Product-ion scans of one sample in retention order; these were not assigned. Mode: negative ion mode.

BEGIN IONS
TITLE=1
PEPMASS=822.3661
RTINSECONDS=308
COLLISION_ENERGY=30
822.2241 53
822.2523 67
822.3701 53
822.4132 100
END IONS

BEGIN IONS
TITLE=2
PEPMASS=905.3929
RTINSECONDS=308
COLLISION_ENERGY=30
905.3945 100
905.4476 24
905.5321 11
END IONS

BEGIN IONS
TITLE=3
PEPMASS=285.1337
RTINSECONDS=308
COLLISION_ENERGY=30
72.9930 44
139.1096 30
241.1541 100
END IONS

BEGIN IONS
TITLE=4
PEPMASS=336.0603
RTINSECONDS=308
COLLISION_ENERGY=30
110.0337 100
110.0417 19
161.0500 23
317.8907 32
END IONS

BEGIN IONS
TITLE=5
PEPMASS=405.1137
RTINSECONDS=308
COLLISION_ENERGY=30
59.0132 3
111.0201 100
345.1020 20
END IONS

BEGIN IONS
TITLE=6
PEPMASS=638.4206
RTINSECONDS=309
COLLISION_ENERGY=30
242.1544 3
594.2395 1
638.4286 100
END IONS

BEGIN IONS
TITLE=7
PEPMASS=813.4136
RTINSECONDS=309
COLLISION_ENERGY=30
695.3375 3
725.3521 5
769.4041 1
795.3961 2
813.4115 100
END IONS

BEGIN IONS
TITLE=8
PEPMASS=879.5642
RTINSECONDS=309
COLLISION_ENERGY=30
265.1516 1
813.4054 2
879.5660 100
END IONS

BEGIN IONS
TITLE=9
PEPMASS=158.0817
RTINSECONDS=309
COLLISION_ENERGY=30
61.9890 94
61.9956 63
158.0808 100
END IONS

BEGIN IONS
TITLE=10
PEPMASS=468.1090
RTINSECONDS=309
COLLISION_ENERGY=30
61.8002 3
61.9888 100
62.0150 3
END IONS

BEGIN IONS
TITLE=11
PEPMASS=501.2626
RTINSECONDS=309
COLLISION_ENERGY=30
148.0439 92
272.1414 100
457.2427 97
END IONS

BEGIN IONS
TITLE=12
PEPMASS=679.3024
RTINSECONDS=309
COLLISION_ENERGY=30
619.3035 1
631.2949 1
649.2983 4
661.2956 1
679.3086 100
END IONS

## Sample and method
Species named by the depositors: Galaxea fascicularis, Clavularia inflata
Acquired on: ABI Sciex 6600 TripleTOF
Time: 72 h
Method: HILIC, negative mode
Material: whole coral holobiont
Treatment: heat stress (33 °C)
This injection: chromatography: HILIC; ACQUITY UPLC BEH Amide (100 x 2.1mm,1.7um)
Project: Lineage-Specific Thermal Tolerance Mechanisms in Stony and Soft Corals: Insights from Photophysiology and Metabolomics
